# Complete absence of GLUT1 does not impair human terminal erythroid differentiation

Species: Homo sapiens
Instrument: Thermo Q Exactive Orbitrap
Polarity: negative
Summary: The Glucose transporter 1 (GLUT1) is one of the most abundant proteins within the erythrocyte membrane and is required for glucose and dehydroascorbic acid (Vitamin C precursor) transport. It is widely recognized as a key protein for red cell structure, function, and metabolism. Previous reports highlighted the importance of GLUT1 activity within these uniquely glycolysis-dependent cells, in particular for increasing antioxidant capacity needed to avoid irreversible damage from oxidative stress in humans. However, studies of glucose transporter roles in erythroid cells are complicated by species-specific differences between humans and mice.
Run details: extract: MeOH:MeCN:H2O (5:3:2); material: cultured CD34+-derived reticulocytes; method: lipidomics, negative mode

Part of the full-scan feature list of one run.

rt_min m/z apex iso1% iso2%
3.64 145.8645 2.3e4 - -
3.64 285.1346 2.1e4 - -
3.65 819.5516 1.5e5 - -
3.65 717.7139 7.3e4 52 -
3.65 818.5352 3.7e4 - -
3.65 244.8969 2.9e4 - -
3.65 788.5216 2.2e4 - -
3.65 415.2342 2.1e4 - -
3.65 190.9854 1.8e4 - -
3.65 793.5860 2.1e4 - -
3.66 655.5528 8.4e4 45 -
3.66 823.4879 2.8e4 - -
3.66 397.3325 1.8e4 - -
3.67 706.6361 7.1e4 42 -
3.67 451.4525 6.8e4 - -
3.67 709.6106 6.7e4 - -
3.67 846.5688 3.8e4 - -
3.67 680.4786 2.6e4 - -
3.67 219.8752 2.1e4 - -
3.67 283.2287 1.8e4 - -
3.67 197.1541 1.7e4 - -
3.67 792.5291 7.0e4 - -
3.67 535.5463 5.6e4 35 -
3.67 801.5049 3.3e4 - -
3.67 619.4843 2.5e4 - -
3.67 245.1395 2.1e4 - -
3.67 237.0914 1.8e4 - -
3.68 231.9434 2.7e4 - -
3.68 790.7742 2.2e4 - -
3.69 782.5455 2.5e4 - -
3.69 851.6011 1.7e4 - -
3.69 246.8954 1.7e4 - -
3.70 259.1552 2.3e4 - -
3.70 411.3485 2.0e4 - -
3.70 145.0860 1.9e4 - -
3.70 225.1131 1.9e4 - -
3.70 794.5476 1.2e5 59 -
3.70 161.9127 8.5e4 - -
3.70 549.5622 4.8e4 44 -
3.70 691.5203 3.0e4 - -
3.70 606.4489 2.9e4 - -
3.70 465.4678 2.9e4 - -
3.70 155.0817 1.8e4 - -
3.70 172.1416 1.8e4 - -
3.70 453.3955 1.7e4 - -
3.70 425.3642 1.7e4 - -
3.70 371.2078 1.7e4 - -
3.70 150.0009 1.6e4 - -
3.71 683.5841 9.4e4 46 -
3.71 759.7609 6.7e4 56 -
3.71 702.5443 3.0e4 - -
3.71 783.5487 1.8e4 - -
3.72 797.5503 2.5e4 - -
3.72 269.1510 1.7e4 - -
3.72 761.3911 1.7e4 - -
3.73 381.3379 2.2e4 - -
3.73 719.3449 2.1e4 - -
3.73 830.5777 1.8e4 - -
3.73 126.0549 1.7e4 - -
3.74 577.5936 4.5e4 - -
3.74 479.4838 4.0e4 - -
3.74 831.8183 2.8e4 69 -
3.74 283.1193 1.7e4 - -
3.74 235.1337 1.7e4 - -
3.75 209.9449 1.8e4 - -
3.75 578.5971 1.9e4 - -
3.75 151.0867 1.7e4 - -
3.76 591.6093 5.0e4 - -
3.76 220.1465 1.6e4 - -
3.77 801.8081 4.9e4 56 -
3.77 297.1347 1.6e4 - -
3.77 453.3955 1.5e4 - -
3.77 445.2430 1.9e4 - -
3.77 317.1245 1.5e4 - -
3.79 687.5793 2.4e4 - -
3.79 228.1239 2.1e4 - -
3.79 173.0924 2.0e4 - -
3.79 197.0927 1.9e4 - -
3.80 677.5507 1.4e5 - -
3.80 151.0503 1.9e4 - -
3.80 873.8659 1.8e4 - -
3.80 679.5483 6.9e4 47 -
3.80 642.5759 6.4e4 - -
3.80 762.5604 3.3e4 - -
3.80 620.6438 2.2e4 - -
3.80 507.5152 2.2e4 - -
3.80 362.0450 2.2e4 - -
3.80 271.1918 2.0e4 - -
3.80 299.0444 1.9e4 - -
3.80 357.1562 1.8e4 - -
3.80 134.0461 1.8e4 - -
3.80 194.8529 1.5e4 - -
3.82 704.5701 1.2e5 - -
3.82 633.6563 4.2e4 - -
3.82 327.1813 2.3e4 - -
3.82 355.1769 1.7e4 - -
3.82 195.1385 1.6e4 - -
3.82 641.5730 1.2e5 - -
3.82 619.6406 4.0e4 - -
3.82 843.8548 3.9e4 65 -
3.82 704.5988 2.7e4 - -
3.82 706.5722 2.2e4 - -
3.82 283.2287 1.9e4 - -
3.82 744.1415 1.7e4 - -
3.83 761.5587 6.0e4 - -
3.83 304.0862 4.7e4 - -
3.83 519.2971 3.9e4 - -
3.83 221.9709 2.5e4 - -
3.83 643.5759 2.4e4 - -
3.83 287.1504 1.9e4 - -
3.83 347.1716 1.8e4 - -
3.83 150.8886 1.7e4 - -
3.84 373.0939 2.9e4 - -
3.84 179.0739 1.9e4 - -
3.84 401.1823 1.8e4 - -
3.84 333.1560 1.6e4 - -
3.84 259.0824 1.5e4 - -
3.85 716.6137 1.1e5 - -
3.86 398.1160 2.1e4 - -
3.87 381.3743 2.2e4 - -
3.87 387.1669 1.8e4 - -
3.87 195.1134 1.8e4 - -
3.87 341.2700 1.6e4 - -
3.88 661.6876 3.7e4 - -
3.88 675.7032 3.3e4 - -
3.88 885.9023 3.2e4 68 -
3.88 691.5658 2.8e4 - -
3.88 401.2184 2.6e4 - -
3.88 615.1702 1.7e4 - -
3.88 423.3849 1.7e4 - -
3.88 269.1762 1.7e4 - -
3.88 145.8645 2.6e4 - -
3.88 167.0705 1.9e4 - -
3.88 425.3643 1.8e4 - -
3.88 453.3958 1.6e4 - -
3.89 209.9448 2.4e4 - -
3.89 220.9958 1.6e4 - -
3.89 253.1810 1.5e4 - -
3.90 279.0641 5.1e4 - -
3.90 195.1385 1.7e4 - -
3.90 383.2809 1.6e4 - -
3.90 786.6738 5.5e4 - -
3.90 188.1287 1.6e4 - -
3.90 692.5688 1.6e4 - -
3.91 341.2334 2.2e4 - -
3.91 385.1874 2.0e4 - -
3.91 227.9896 1.6e4 - -
3.91 270.2157 1.5e4 - -
3.92 717.6146 3.9e4 - -
3.92 389.1824 2.5e4 - -
3.92 343.1917 2.4e4 - -
3.93 859.7080 2.5e4 - -
3.93 277.0670 1.4e5 - -
3.93 703.7346 3.1e4 - -
3.93 927.9488 2.6e4 - -
3.94 339.2002 8.7e4 - -
3.94 152.0707 2.1e4 - -
3.94 186.1129 1.9e4 - -
3.95 311.1690 1.5e5 - -
3.95 330.2921 1.8e4 - -
3.95 242.1761 2.8e4 - -
3.95 787.6746 2.6e4 - -
3.95 650.1402 2.2e4 - -
3.95 848.6682 1.9e4 - -
3.95 271.1555 1.8e4 - -
3.95 327.2179 1.7e4 - -
3.95 375.2939 1.6e4 - -
3.96 785.6711 8.9e4 - -
3.96 773.6346 3.4e4 - -
3.96 255.1241 3.0e4 - -
3.96 717.7501 2.5e4 - -
3.96 213.9634 1.8e4 - -
3.96 270.2158 1.5e4 - -
3.97 212.1289 1.9e4 - -
3.97 821.6483 1.8e4 - -
3.97 218.9218 1.8e4 - -
3.97 183.0364 1.4e5 - -
3.97 527.2563 2.3e4 - -
3.97 255.1602 2.0e4 - -
3.97 341.1611 1.6e4 - -
3.98 411.3484 1.8e4 - -
3.99 346.0750 4.6e4 - -
3.99 131.0702 2.1e4 - -
3.99 151.0867 1.8e4 - -
3.99 490.2533 1.8e4 - -
3.99 220.1465 1.7e4 - -
3.99 227.9729 1.5e4 - -
3.99 362.2866 2.5e4 - -
3.99 969.9952 1.9e4 - -
4.00 145.8644 3.1e4 - -
4.00 759.7969 2.2e4 - -
4.00 744.1404 1.8e4 - -
4.00 183.0041 1.6e4 - -
4.00 141.0910 1.6e4 - -
4.00 157.0609 1.5e4 - -
4.01 745.7816 2.5e4 - -
4.01 228.1240 1.8e4 - -
4.01 267.1239 1.8e4 - -
4.01 299.2231 1.4e4 - -
4.02 231.1348 2.0e4 - -
4.02 269.1762 1.8e4 - -
4.02 155.0816 1.6e4 - -
4.03 774.6374 2.4e4 - -
4.03 250.0479 1.4e5 - -
4.03 344.0779 5.2e4 - -
4.03 197.0814 2.1e4 - -
4.03 283.1191 2.0e4 - -
4.03 209.1292 1.9e4 - -
4.03 197.1542 1.9e4 - -
4.03 183.9302 1.6e4 - -
4.03 161.0994 1.5e4 - -
4.03 231.9433 1.4e4 - -
4.04 145.8643 2.9e4 - -
4.04 309.1744 2.6e4 - -
4.04 195.1134 1.8e4 - -
4.04 355.1769 1.6e4 - -
4.04 968.1963 1.5e4 - -
4.04 178.9775 1.5e4 - -
4.05 265.1482 1.2e5 - -
4.05 162.9390 3.3e4 - -
4.05 277.1446 2.2e4 - -
4.05 459.2241 1.8e4 - -
4.05 269.1509 1.7e4 - -
4.05 325.3115 1.7e4 - -
4.05 413.2185 1.6e4 - -
4.05 425.3642 1.6e4 - -
4.05 194.8529 1.6e4 - -
4.05 467.1237 2.2e4 - -
4.05 154.0500 2.2e4 - -
4.05 299.1139 1.6e4 - -
4.05 381.3742 1.5e4 - -
4.06 787.8286 1.8e4 - -
4.06 471.2606 1.6e4 - -
4.06 353.2000 1.4e4 - -
4.07 761.3911 2.1e4 - -
4.07 485.0036 1.7e4 - -
4.08 330.2921 2.2e4 - -
4.08 197.0927 1.8e4 - -
4.08 169.0498 1.6e4 - -
4.08 198.1130 1.8e4 - -
4.09 209.0852 3.3e4 - -
4.09 440.1048 2.8e4 - -
4.09 340.2035 2.1e4 - -
4.09 168.0658 2.1e4 - -
4.09 615.1706 1.7e4 - -
4.09 225.1858 1.5e4 - -
4.10 150.8886 2.1e4 - -
4.10 126.0549 2.0e4 - -
4.10 453.3955 1.7e4 - -
4.10 473.2399 1.5e4 - -
4.10 333.1560 1.5e4 - -
4.10 371.2078 2.3e4 - -
4.10 475.3826 2.2e4 - -
4.10 190.9854 1.7e4 - -
4.11 155.0817 1.9e4 - -
4.11 165.0660 1.8e4 - -
4.11 167.0372 1.6e4 - -
4.12 155.8647 5.3e4 - -
4.12 221.0667 2.8e4 - -
4.12 151.0867 1.9e4 - -
4.12 255.1603 1.7e4 - -
4.12 141.0910 1.7e4 - -
4.12 366.1657 1.7e4 - -
4.12 156.0658 1.5e4 - -
4.12 606.4485 1.5e4 - -
4.13 366.2682 1.6e4 - -
4.14 153.8676 7.6e4 - -
4.14 161.0994 1.9e4 - -
4.14 197.8075 1.9e4 - -
4.14 289.0322 1.6e4 - -
4.14 1099.2032 1.5e4 - -
4.15 423.3849 2.0e4 - -
4.15 127.8724 1.9e4 - -
4.15 398.1159 1.9e4 - -
4.15 195.1385 1.5e4 - -
4.15 153.0660 2.1e4 - -
4.15 188.1286 1.6e4 - -
4.15 178.9776 1.5e4 - -
4.16 407.2658 5.4e4 - -
4.16 194.8529 1.9e4 - -
4.16 241.0564 1.5e4 - -
4.16 197.0927 1.4e4 - -
4.17 306.2008 6.8e4 - -
4.17 503.2012 2.8e4 - -
4.17 170.0814 2.1e4 - -
4.17 371.0662 2.1e4 - -
4.17 253.1448 1.7e4 - -
4.17 180.1023 1.7e4 - -
4.17 159.0766 1.5e4 - -
4.17 195.1133 1.5e4 - -
4.17 264.9499 1.4e4 - -
4.17 171.8878 8.9e4 - -
4.17 145.8644 4.1e4 - -
4.17 475.3819 1.8e4 - -
4.17 150.0009 1.6e4 - -
4.17 267.1239 1.5e4 - -
4.18 876.1466 1.9e4 - -
4.18 311.2231 1.5e4 - -
4.18 381.3742 1.5e4 - -
4.19 254.0421 2.1e4 - -
4.19 213.9634 1.7e4 - -
4.19 249.8921 1.5e4 - -
4.19 311.1506 1.5e4 - -
4.19 520.3003 1.4e4 - -
4.20 297.1346 1.9e4 - -
4.20 366.2684 1.8e4 - -
4.20 490.2531 1.5e4 - -
4.20 178.9775 1.7e4 - -
4.20 366.1657 1.7e4 - -
4.20 155.0816 1.6e4 - -
4.21 221.0814 3.9e4 - -
4.21 245.1394 2.5e4 - -
4.21 271.1555 2.0e4 - -
4.22 481.3027 1.8e4 - -
4.22 421.1873 1.7e4 - -
4.22 811.5336 1.7e4 - -
4.23 373.3146 2.3e4 - -
4.23 176.9596 1.9e4 - -
4.23 227.9896 1.8e4 - -
4.23 467.2869 5.1e4 30 -
4.23 341.1610 2.0e4 - -
4.23 691.5660 1.8e4 - -
4.23 459.2602 1.8e4 - -
4.23 431.1934 1.7e4 - -
4.23 245.9836 1.6e4 - -
4.24 443.2426 4.5e4 - -
4.24 317.0588 2.6e4 - -
4.24 470.2616 2.6e4 - -
4.24 454.2082 2.6e4 - -
4.24 479.2558 2.3e4 - -
4.24 534.3547 2.2e4 - -
4.24 443.2285 1.8e4 - -
4.24 168.0658 1.8e4 - -
4.24 569.3301 1.7e4 - -
4.25 425.1854 3.6e4 - -
4.25 205.0902 3.2e4 - -
4.25 1157.1703 2.7e4 - -
4.25 519.3907 1.9e4 - -
4.25 258.9008 1.7e4 - -
4.25 267.1239 1.6e4 - -
4.25 200.9042 5.9e4 - -
4.25 311.1503 1.9e4 - -
4.25 169.8304 1.7e4 - -
4.26 501.2057 8.8e4 - -
4.26 168.8315 5.4e4 - -
4.26 587.3405 2.3e4 - -
4.26 255.0877 2.2e4 - -
4.26 399.2027 1.6e4 - -
4.26 195.1385 1.5e4 - -
4.26 246.8951 1.3e4 - -
4.27 200.8584 2.3e4 - -
4.27 194.8770 1.5e4 - -
4.27 252.0450 9.9e4 - -
4.27 135.8937 2.8e4 - -
4.27 281.1248 2.4e4 - -
4.27 275.1504 2.3e4 - -
4.27 141.0910 1.6e4 - -
4.28 128.9980 3.3e4 - -
4.28 319.0560 2.9e4 - -
4.28 425.3641 2.0e4 - -
4.28 369.1923 1.9e4 - -
4.28 843.5525 1.6e4 - -
4.28 229.0716 1.4e4 - -
4.29 166.8343 1.2e5 - -
4.29 173.8849 6.4e4 - -
4.29 265.9472 5.8e4 - -
4.29 144.8686 2.7e4 - -
4.30 167.8335 1.3e5 - -
4.30 365.2651 7.6e4 - -
4.30 181.0533 4.1e4 - -
4.30 438.1078 2.2e4 - -
4.30 816.5763 2.1e4 - -
4.30 348.0719 1.9e4 - -
4.30 303.1450 1.7e4 - -
4.30 173.8305 1.6e4 - -
4.30 239.0775 1.1e5 - -
4.30 293.1798 3.8e4 - -
4.30 227.0228 2.8e4 - -
4.30 512.3618 2.6e4 - -
4.30 308.0069 2.2e4 - -
4.30 347.0354 2.0e4 - -
4.30 327.2179 1.8e4 - -
4.30 413.0859 1.6e4 - -
4.30 490.2534 1.6e4 - -
4.30 169.0498 1.5e4 - -
4.30 204.9241 1.4e4 - -
4.31 453.2050 8.0e4 - -
4.31 158.0142 3.4e4 - -
4.31 536.4065 2.2e4 - -
4.31 283.1191 2.1e4 - -
4.31 193.0863 2.1e4 - -
4.31 606.4488 1.8e4 - -
4.31 1160.1683 1.6e4 - -
4.32 312.1725 3.0e4 - -
4.32 253.1447 2.1e4 - -
4.32 361.1873 1.5e4 - -
4.32 815.1797 1.4e4 - -
4.33 393.1477 2.7e4 - -
4.33 650.1400 2.6e4 - -
4.33 561.1534 1.7e4 - -
